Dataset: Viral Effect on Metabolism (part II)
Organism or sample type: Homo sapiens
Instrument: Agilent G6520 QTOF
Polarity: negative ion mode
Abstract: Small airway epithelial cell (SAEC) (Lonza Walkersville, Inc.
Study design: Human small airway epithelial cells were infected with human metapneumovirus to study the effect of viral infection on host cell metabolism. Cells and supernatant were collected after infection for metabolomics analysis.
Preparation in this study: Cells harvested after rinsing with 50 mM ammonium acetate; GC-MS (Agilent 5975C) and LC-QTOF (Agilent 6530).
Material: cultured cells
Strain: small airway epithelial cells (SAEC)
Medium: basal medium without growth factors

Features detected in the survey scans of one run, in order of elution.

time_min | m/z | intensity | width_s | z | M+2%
33.50 | 365.265 | 1.4e3 | 6 | - | -
33.51 | 271.023 | 1.8e3 | 6 | - | -
33.51 | 194.987 | 1.3e3 | 11 | - | -
33.51 | 286.912 | 1.2e3 | 14 | - | -
33.53 | 316.062 | 1.1e3 | 72 | - | -
33.55 | 347.013 | 1.2e3 | 67 | - | -
33.60 | 255.027 | 2.3e3 | 195 | - | -
33.60 | 293.176 | 1.1e3 | 25 | - | -
33.61 | 210.922 | 1.4e3 | 19 | - | -
33.63 | 237.091 | 1.1e3 | 30 | - | -
33.63 | 119.136 | 1.1e3 | 9 | - | -
33.65 | 271.019 | 1.7e3 | 15 | - | -
33.65 | 352.040 | 1.6e3 | 7 | - | -
33.65 | 233.000 | 1.5e3 | 9 | - | -
33.66 | 156.949 | 1.2e3 | 22 | - | -
33.70 | 261.057 | 2.2e3 | 148 | - | -
33.71 | 248.049 | 2.1e3 | 8 | - | -
33.71 | 234.050 | 1.7e3 | 16 | - | -
33.73 | 263.102 | 1.3e3 | 29 | - | -
33.75 | 258.923 | 1.1e3 | 20 | - | -
33.76 | 365.263 | 1.4e3 | 12 | - | -
33.78 | 344.984 | 1.6e3 | 12 | - | -
33.80 | 345.089 | 1.9e3 | 162 | - | -
33.80 | 196.992 | 1.6e3 | 10 | - | -
33.80 | 286.910 | 1.4e3 | 14 | - | -
33.81 | 416.267 | 1.6e3 | 69 | - | -
33.81 | 254.023 | 1.2e3 | 23 | - | -
33.83 | 286.104 | 2.3e3 | 12 | - | -
33.85 | 448.267 | 1.1e3 | 9 | - | -
33.86 | 383.120 | 1.2e3 | 68 | - | -
33.88 | 271.023 | 1.8e3 | 10 | - | -
33.88 | 210.918 | 1.2e3 | 5 | - | -
33.90 | 383.120 | 1.1e3 | 17 | - | -
33.91 | 365.256 | 1.2e3 | 8 | - | -
33.93 | 156.949 | 1.3e3 | 26 | - | -
33.96 | 432.263 | 1.7e3 | 43 | - | -
33.96 | 397.136 | 1.2e3 | 36 | - | -
33.98 | 210.921 | 1.2e3 | 4 | - | -
33.98 | 418.248 | 1.1e3 | 13 | - | -
34.01 | 202.053 | 1.8e3 | 9 | - | -
34.01 | 344.988 | 1.5e3 | 5 | - | -
34.01 | 183.006 | 1.3e3 | 16 | - | -
34.03 | 119.137 | 1.2e3 | 8 | - | -
34.05 | 263.041 | 2.6e3 | 19 | - | -
34.10 | 365.257 | 1.2e3 | 7 | - | -
34.16 | 372.110 | 1.1e3 | 67 | - | -
34.18 | 248.051 | 2.1e3 | 44 | - | -
34.20 | 265.029 | 1.2e3 | 43 | - | -
34.21 | 234.050 | 1.5e3 | 33 | - | -
34.21 | 210.922 | 1.3e3 | 35 | - | -
34.25 | 293.180 | 1.2e3 | 20 | - | -
34.25 | 292.891 | 1.1e3 | 56 | - | -
34.26 | 263.104 | 1.2e3 | 7 | - | -
34.28 | 480.971 | 1.3e3 | 63 | - | -
34.28 | 210.926 | 1.1e3 | 13 | - | -
34.31 | 176.983 | 1.1e3 | 47 | - | -
34.33 | 271.021 | 1.7e3 | 30 | - | -
34.33 | 258.921 | 1.3e3 | 67 | - | -
34.40 | 365.261 | 1.2e3 | 13 | - | -
34.43 | 156.954 | 1.1e3 | 22 | - | -
34.45 | 263.041 | 2.7e3 | 27 | - | -
34.48 | 196.996 | 1.3e3 | 64 | - | -
34.50 | 237.090 | 1.1e3 | 37 | - | -
34.51 | 204.914 | 1.2e3 | 40 | - | -
34.53 | 365.262 | 1.3e3 | 8 | - | -
34.53 | 263.103 | 1.1e3 | 9 | - | -
34.55 | 366.055 | 1.2e3 | 11 | - | -
34.58 | 271.019 | 1.6e3 | 13 | - | -
34.61 | 233.002 | 1.8e3 | 13 | - | -
34.65 | 257.047 | 1.1e3 | 78 | - | -
34.68 | 250.032 | 1.1e3 | 48 | - | -
34.71 | 347.010 | 1.2e3 | 9 | - | -
34.80 | 344.990 | 1.5e3 | 47 | - | -
34.86 | 156.951 | 1.1e3 | 10 | - | -
34.91 | 257.044 | 1.1e3 | 8 | - | -
